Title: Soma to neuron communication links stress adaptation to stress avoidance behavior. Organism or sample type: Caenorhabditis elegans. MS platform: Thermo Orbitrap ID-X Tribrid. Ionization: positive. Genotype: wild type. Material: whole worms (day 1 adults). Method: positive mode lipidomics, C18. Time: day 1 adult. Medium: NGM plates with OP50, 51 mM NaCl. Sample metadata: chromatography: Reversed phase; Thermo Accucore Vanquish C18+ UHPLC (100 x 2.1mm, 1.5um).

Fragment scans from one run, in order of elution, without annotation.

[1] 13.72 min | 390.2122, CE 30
149.023|100, 159.906|11, 167.034|13, 215.949|9

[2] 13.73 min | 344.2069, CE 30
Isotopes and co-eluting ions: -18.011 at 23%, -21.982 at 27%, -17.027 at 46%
55.968|74, 136.339|73, 178.135|70, 291.786|100

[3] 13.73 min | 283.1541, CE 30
71.110|73, 78.894|84, 88.213|88, 131.282|82, 176.674|76, 195.205|100

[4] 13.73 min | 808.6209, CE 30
86.096|17, 95.086|2, 125.000|2, 146.982|65, 184.073|100, 603.535|20, 625.516|42, 626.519|3, 749.508|19, 750.512|3

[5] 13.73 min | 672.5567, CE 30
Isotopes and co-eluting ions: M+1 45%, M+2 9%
83.918|54, 89.060|100, 107.124|52, 121.979|56, 133.086|90, 418.498|53

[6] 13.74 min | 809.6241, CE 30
86.096|11, 146.982|47, 184.073|100, 185.077|9, 603.532|3, 604.540|11, 625.518|5, 626.522|25, 749.506|3, 750.511|16

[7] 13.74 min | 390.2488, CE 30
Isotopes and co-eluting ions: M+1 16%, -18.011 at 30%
51.091|11, 57.070|11, 95.150|12, 117.599|11, 149.023|100, 301.491|12, 338.723|11

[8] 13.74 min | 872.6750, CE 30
100.097|33, 115.489|30, 128.847|31, 133.452|29, 184.074|100

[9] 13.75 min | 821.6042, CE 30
139.362|13, 184.073|100, 343.379|14, 722.349|15

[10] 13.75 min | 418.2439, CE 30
67.880|86, 80.960|70, 92.071|69, 132.116|100, 303.930|73, 390.262|93

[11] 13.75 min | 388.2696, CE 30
57.301|84, 93.074|90, 93.087|87, 379.842|100

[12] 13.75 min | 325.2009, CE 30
55.366|100, 61.897|86, 76.054|95, 85.086|87, 142.490|97, 165.314|84, 244.578|93, 244.687|92

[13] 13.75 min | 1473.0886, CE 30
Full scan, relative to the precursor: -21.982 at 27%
184.072|100, 390.184|97, 743.120|96, 1152.411|99

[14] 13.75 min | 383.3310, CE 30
123.079|17, 138.832|19, 155.188|19, 161.098|18, 193.110|17, 194.896|20, 308.373|16, 383.330|100

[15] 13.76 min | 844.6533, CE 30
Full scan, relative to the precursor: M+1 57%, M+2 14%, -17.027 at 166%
184.073|100, 786.595|9

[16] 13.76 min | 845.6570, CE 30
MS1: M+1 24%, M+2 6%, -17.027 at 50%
146.982|73, 184.073|98, 185.077|14, 418.693|3, 491.255|4, 641.552|27, 663.533|100, 787.511|36

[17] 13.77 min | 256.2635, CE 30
57.707|15, 94.589|16, 256.263|100

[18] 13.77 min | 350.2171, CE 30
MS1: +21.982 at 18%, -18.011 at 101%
63.169|95, 145.965|100

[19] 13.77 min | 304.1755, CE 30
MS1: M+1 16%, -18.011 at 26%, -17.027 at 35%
52.107|76, 77.508|100, 95.345|96, 132.546|82, 134.231|80, 137.118|76, 150.438|78, 168.835|84

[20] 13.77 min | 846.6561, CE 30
146.982|92, 184.074|9, 491.254|6, 641.550|26, 642.557|4, 663.532|100, 664.536|9, 787.524|41, 788.523|6

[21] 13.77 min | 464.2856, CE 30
74.376|100, 164.254|90, 167.235|79, 248.485|76, 283.504|73, 313.090|82

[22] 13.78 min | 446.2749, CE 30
76.027|52, 88.112|100, 183.105|55, 242.067|59

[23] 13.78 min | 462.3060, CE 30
88.112|100, 285.261|79

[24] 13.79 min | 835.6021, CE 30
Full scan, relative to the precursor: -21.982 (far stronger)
146.982|90, 184.073|100, 346.132|9, 433.723|10, 593.959|10, 630.558|32, 651.526|10, 652.536|82, 776.520|42, 835.601|32

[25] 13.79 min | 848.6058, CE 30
90.924|2, 146.981|27, 184.073|100, 643.559|6, 664.535|8, 665.539|20, 788.522|5, 789.529|11, 848.608|9

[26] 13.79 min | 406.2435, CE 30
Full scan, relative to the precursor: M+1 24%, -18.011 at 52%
57.046|96, 63.272|96, 146.036|95, 182.246|94, 223.326|100, 325.742|95

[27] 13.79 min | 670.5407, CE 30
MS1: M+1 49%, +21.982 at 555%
86.095|81, 89.087|83, 351.290|100, 510.913|75

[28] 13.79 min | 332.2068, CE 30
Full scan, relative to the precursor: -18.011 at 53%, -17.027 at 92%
86.810|94, 227.497|86, 249.777|90, 298.086|100

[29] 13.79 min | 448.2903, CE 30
88.112|100, 100.821|81

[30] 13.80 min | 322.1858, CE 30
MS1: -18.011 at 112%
89.903|72, 90.628|90, 94.311|73, 194.327|73, 196.863|84, 210.268|100, 314.489|88

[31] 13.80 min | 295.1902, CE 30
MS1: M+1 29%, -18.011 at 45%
98.011|77, 122.116|82, 123.080|100, 216.158|72

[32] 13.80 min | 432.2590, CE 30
60.676|86, 84.683|67, 88.111|100, 186.265|74

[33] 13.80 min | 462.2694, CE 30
75.057|81, 81.921|82, 103.510|81, 131.703|83, 220.735|86, 273.621|84, 302.987|100

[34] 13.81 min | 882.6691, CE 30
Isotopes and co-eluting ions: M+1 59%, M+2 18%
184.073|100, 824.614|8

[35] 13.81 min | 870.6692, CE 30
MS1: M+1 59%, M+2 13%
184.073|100, 308.837|3, 812.626|6, 816.248|3

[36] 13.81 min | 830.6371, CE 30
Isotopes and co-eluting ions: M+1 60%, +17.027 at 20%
170.058|17, 184.074|37, 354.369|9, 603.534|100

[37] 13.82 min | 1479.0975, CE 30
184.073|100, 587.538|24, 588.544|53, 1306.593|21

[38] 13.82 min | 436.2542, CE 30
57.638|30, 61.550|31, 97.846|34, 99.044|43, 149.023|100, 271.713|30, 291.561|34

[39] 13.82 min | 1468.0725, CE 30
184.074|6, 294.316|3, 307.298|5, 359.258|40, 392.294|16, 577.518|100, 578.522|7, 609.518|4, 1026.063|3

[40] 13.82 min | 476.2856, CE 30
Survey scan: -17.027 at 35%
57.641|82, 59.704|73, 66.471|78, 79.784|89, 118.272|78, 137.162|78, 156.147|100, 213.429|93, 311.506|83, 406.374|74

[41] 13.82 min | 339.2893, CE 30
50.812|100, 53.698|93, 55.241|98, 75.260|95, 77.432|89, 79.490|98, 111.721|91, 149.670|84, 305.438|92

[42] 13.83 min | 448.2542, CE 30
72.471|76, 88.112|100, 90.056|64, 95.132|62, 107.672|66, 174.290|69, 180.640|69

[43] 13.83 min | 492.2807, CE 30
59.563|100, 78.270|94, 83.382|98, 86.431|100

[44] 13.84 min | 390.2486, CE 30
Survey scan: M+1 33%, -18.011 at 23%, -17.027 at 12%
145.133|11, 149.023|100, 167.034|18, 208.024|11

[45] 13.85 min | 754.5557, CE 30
106.931|63, 184.075|100, 322.882|56, 346.905|53, 738.812|54

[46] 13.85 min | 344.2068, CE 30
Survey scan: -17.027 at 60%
52.141|84, 70.234|100, 211.030|94

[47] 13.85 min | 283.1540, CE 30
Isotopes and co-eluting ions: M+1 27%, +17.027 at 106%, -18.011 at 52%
51.778|65, 83.247|75, 84.619|69, 110.008|65, 118.759|69, 123.080|100

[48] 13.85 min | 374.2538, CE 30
64.981|100, 66.016|84, 120.297|89, 261.094|87

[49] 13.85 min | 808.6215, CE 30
86.096|20, 95.085|3, 146.982|100, 169.837|3, 184.073|53, 184.093|4, 603.533|30, 625.516|73, 626.522|6, 749.507|37

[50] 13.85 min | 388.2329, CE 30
54.604|81, 88.112|98, 170.768|100

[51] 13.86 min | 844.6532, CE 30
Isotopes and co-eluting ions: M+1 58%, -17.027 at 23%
184.073|100, 786.599|8

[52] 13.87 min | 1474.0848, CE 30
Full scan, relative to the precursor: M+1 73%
165.105|4, 184.073|4, 334.873|4, 391.186|6, 533.513|5, 577.519|86, 578.523|6, 615.535|100, 616.540|7, 1448.740|4

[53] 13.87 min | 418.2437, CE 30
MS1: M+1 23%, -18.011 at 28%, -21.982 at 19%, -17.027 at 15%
53.379|93, 53.927|100, 88.112|96, 90.536|96, 91.176|83

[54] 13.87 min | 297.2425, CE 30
68.846|74, 74.830|83, 81.063|76, 95.119|76, 109.101|100, 156.463|77

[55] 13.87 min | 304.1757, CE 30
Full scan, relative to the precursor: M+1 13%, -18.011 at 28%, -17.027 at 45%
50.627|100, 51.210|78, 150.098|87, 189.317|89

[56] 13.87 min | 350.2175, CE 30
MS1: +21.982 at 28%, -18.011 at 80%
66.565|94, 89.424|83, 185.342|100, 276.332|90, 330.679|90

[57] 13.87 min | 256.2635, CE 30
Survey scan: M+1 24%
53.794|14, 59.746|13, 85.534|14, 256.263|100

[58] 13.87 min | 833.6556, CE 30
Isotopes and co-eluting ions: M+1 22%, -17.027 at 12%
146.983|10, 176.143|5, 184.073|100, 185.077|13, 225.792|4, 611.472|4, 752.701|4, 775.607|8, 817.369|4

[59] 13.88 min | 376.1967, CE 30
69.077|97, 135.876|92, 162.816|98, 165.127|98, 333.339|100

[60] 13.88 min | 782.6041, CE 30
91.054|5, 95.085|8, 184.073|100, 355.321|14, 356.325|13, 357.329|6, 387.115|4, 631.323|4, 640.537|9, 641.541|55

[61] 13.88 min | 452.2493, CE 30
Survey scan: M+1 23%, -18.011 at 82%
66.188|58, 70.000|55, 121.542|49, 133.086|100, 310.358|59

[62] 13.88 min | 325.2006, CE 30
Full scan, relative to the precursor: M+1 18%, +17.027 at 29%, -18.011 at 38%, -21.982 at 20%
58.457|77, 63.332|80, 78.282|66, 151.307|77, 163.177|71, 198.890|71, 211.595|100

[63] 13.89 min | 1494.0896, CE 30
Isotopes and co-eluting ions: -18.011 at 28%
184.073|100, 185.076|11, 265.254|7, 359.257|37, 360.261|12, 392.294|16, 603.534|96, 604.539|72, 609.527|5, 776.621|4

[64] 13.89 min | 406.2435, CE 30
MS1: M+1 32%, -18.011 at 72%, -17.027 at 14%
50.800|80, 51.138|80, 51.619|76, 69.803|100, 77.388|90, 114.399|85, 127.027|91, 139.968|85, 150.647|80, 268.025|86

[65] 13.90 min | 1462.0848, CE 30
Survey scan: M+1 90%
265.252|8, 308.297|4, 339.293|2, 577.519|80, 578.520|9, 603.535|100, 604.539|11

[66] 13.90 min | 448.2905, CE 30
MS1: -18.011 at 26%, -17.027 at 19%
50.014|43, 88.112|100, 101.916|39, 290.973|45, 295.207|46

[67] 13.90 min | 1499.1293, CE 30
184.073|100, 185.076|9, 355.321|11, 577.520|26, 578.521|23, 603.531|20, 615.537|15, 639.536|28, 640.539|26, 749.589|9

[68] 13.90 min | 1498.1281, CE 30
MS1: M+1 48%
161.051|2, 184.073|100, 185.077|8, 355.321|9, 577.518|35, 578.529|3, 639.535|28, 748.588|10, 749.583|4

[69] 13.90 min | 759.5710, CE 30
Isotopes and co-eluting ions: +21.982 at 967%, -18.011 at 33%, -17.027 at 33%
88.924|7, 95.086|10, 162.004|7, 166.050|7, 184.073|100, 604.532|38, 617.542|13, 618.544|24

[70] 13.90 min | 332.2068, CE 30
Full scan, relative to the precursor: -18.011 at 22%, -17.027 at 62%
97.950|80, 172.185|100, 234.120|87, 306.768|93

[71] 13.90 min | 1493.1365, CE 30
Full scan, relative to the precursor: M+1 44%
184.073|100, 185.077|6, 603.534|7, 748.587|2, 749.591|3, 774.601|4, 775.599|5

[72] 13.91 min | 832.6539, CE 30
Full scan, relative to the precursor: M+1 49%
184.073|100, 774.604|8

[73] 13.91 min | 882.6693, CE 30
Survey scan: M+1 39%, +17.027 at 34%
184.073|100, 622.961|14, 706.072|13

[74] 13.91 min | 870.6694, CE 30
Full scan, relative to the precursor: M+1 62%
123.788|10, 184.073|100, 191.395|10, 595.684|11

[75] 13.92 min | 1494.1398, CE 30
184.073|100, 185.077|11, 186.079|2, 265.253|3, 359.258|11, 392.293|4, 603.535|43, 604.535|3, 774.608|2, 775.607|4

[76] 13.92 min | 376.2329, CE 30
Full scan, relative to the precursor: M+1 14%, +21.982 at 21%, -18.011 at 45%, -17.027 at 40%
52.727|100, 58.646|75, 67.448|94, 92.870|79, 92.981|86

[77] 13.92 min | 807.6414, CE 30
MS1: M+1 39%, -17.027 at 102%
86.096|9, 146.982|22, 184.073|100, 185.077|6, 603.532|5, 625.513|23, 749.501|6

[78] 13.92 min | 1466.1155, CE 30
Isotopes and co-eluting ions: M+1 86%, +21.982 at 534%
184.073|100, 577.520|4, 578.519|6, 579.524|6, 580.529|4, 604.539|8, 605.548|8, 606.544|6, 748.585|9, 880.456|4

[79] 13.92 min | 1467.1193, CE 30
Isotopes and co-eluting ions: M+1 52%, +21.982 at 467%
184.073|100, 185.078|8, 487.175|5, 577.516|24, 748.579|9, 749.582|5

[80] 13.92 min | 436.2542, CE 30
59.345|45, 59.739|50, 64.298|46, 85.642|50, 106.371|48, 149.024|100, 261.405|53, 306.768|53

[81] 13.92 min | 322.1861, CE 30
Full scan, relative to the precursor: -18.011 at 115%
51.734|100, 72.987|89, 73.392|97, 209.477|90, 283.850|92, 305.016|80

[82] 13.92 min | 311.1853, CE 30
59.305|81, 88.658|100, 101.339|91, 118.868|88, 232.311|93

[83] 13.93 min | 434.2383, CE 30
65.284|84, 68.751|66, 68.863|84, 96.266|93, 96.274|83, 121.846|92, 162.488|100, 221.457|77, 246.210|83, 320.101|81

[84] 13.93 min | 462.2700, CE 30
72.008|85, 249.034|100, 331.837|98, 376.755|83, 390.937|78, 405.987|96

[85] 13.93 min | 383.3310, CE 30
54.490|25, 62.363|29, 78.989|25, 108.961|30, 383.329|100

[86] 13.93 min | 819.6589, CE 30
102.128|71, 125.227|24, 184.074|100, 577.517|41

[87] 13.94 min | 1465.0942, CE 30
184.073|58, 577.523|42, 578.523|90, 579.523|59, 580.532|19, 603.534|51, 604.536|100, 605.540|75, 606.547|21, 715.078|11

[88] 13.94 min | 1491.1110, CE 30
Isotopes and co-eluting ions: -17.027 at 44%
184.073|100, 265.253|4, 339.286|3, 533.154|2, 603.534|35, 604.538|70, 605.542|40, 606.541|12, 748.587|3, 774.604|8

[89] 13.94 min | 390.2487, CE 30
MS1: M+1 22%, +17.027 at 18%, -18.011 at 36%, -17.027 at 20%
110.114|12, 149.023|100, 167.034|24, 289.736|13, 327.350|13, 344.381|13

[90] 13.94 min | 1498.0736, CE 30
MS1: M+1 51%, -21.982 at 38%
184.073|100, 185.077|7, 355.321|15, 577.518|53, 629.813|6, 639.531|66, 749.594|8, 1473.786|7

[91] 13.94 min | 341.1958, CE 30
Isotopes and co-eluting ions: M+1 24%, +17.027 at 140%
50.144|77, 53.769|79, 57.456|81, 70.747|81, 85.238|94, 124.756|89, 131.814|89, 146.215|87, 153.819|85, 175.011|100

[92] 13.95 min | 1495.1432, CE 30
184.073|100, 185.076|12, 186.079|6, 263.154|2, 339.098|3, 359.259|7, 392.294|4, 603.534|19, 604.540|14, 924.198|3

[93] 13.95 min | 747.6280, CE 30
86.096|2, 184.073|100, 185.076|3, 604.539|2, 605.541|2, 606.544|8

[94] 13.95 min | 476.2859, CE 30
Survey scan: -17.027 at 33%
80.080|83, 88.038|94, 123.980|79, 309.304|81, 318.114|86, 360.679|90, 367.871|90, 380.324|92, 381.721|100, 417.920|90

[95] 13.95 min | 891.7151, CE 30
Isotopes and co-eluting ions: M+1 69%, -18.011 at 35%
184.073|100, 381.335|3, 610.689|3, 774.604|11

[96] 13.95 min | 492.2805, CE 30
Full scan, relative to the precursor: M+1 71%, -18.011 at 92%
77.436|99, 77.673|85, 78.484|89, 100.611|82, 146.710|91, 148.447|96, 334.326|94, 361.665|100

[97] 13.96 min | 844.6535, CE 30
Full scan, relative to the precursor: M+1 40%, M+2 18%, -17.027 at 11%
184.073|100, 184.093|6, 390.194|3, 499.797|3, 536.987|3, 708.629|4, 786.606|6

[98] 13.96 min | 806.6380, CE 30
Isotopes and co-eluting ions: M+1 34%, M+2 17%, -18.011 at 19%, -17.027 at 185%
103.574|5, 184.073|100, 269.937|5, 343.224|6

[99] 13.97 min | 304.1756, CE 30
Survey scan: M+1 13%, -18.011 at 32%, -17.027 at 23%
59.453|85, 63.586|79, 124.574|79, 149.211|83, 161.777|100, 169.209|88, 198.400|81

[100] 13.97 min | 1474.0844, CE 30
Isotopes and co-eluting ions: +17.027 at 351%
167.792|15, 184.073|25, 425.405|16, 577.516|85, 578.522|21, 603.538|25, 615.535|100, 1342.582|19, 1403.179|17

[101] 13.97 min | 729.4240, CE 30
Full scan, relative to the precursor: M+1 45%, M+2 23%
184.075|8, 279.092|9, 303.182|8, 427.251|100

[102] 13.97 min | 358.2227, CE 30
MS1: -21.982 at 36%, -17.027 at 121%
53.491|83, 88.774|80, 149.693|100, 156.427|90

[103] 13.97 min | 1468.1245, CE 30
175.930|14, 184.074|100, 185.077|22, 359.255|16, 378.237|14, 463.722|14, 577.524|49, 592.713|16, 1243.301|16, 1326.117|19

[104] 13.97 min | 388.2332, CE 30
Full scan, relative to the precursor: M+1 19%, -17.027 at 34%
64.246|53, 74.377|62, 88.112|100, 156.816|48, 180.614|55, 312.934|61

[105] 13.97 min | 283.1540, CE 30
67.507|96, 87.133|96, 119.139|87, 145.817|94, 224.124|100, 243.520|91

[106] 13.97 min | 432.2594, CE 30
50.850|100, 82.783|79, 95.812|75, 123.498|76, 126.714|77, 146.368|93, 156.684|81

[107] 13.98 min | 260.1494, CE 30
91.308|91, 103.110|100, 119.362|89, 130.929|91, 147.138|88

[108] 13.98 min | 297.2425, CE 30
99.333|87, 135.166|81, 136.985|83, 138.397|99, 167.242|100, 224.474|90

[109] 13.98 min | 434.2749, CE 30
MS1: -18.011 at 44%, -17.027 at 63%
55.806|100, 58.273|83, 60.617|86, 75.880|87, 93.382|93, 105.118|85, 185.660|88

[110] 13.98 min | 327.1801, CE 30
60.172|94, 130.522|80, 162.026|100

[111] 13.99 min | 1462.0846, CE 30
265.253|7, 308.297|2, 339.292|3, 577.519|88, 578.523|6, 603.535|100, 604.540|7

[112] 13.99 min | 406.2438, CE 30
96.464|97, 124.083|100

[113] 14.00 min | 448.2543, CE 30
88.112|100, 215.831|74, 347.170|79, 371.012|77, 415.319|100

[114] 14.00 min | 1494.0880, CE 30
184.073|100, 185.077|12, 603.535|7, 774.604|4, 775.604|8, 776.612|3

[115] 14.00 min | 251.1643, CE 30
74.811|100, 103.379|97

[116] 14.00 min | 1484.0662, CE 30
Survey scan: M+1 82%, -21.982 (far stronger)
164.009|100, 599.503|49, 603.539|47, 626.277|30, 626.521|32, 697.487|30, 766.529|47, 767.544|58, 885.185|31

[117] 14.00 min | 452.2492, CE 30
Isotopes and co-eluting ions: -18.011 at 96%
62.001|91, 118.089|88, 143.822|79, 174.825|81, 179.873|100, 224.896|90, 247.009|98, 350.348|89, 355.756|89

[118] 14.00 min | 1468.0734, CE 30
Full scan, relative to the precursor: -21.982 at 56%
184.073|75, 577.523|100, 578.525|59, 1347.759|36
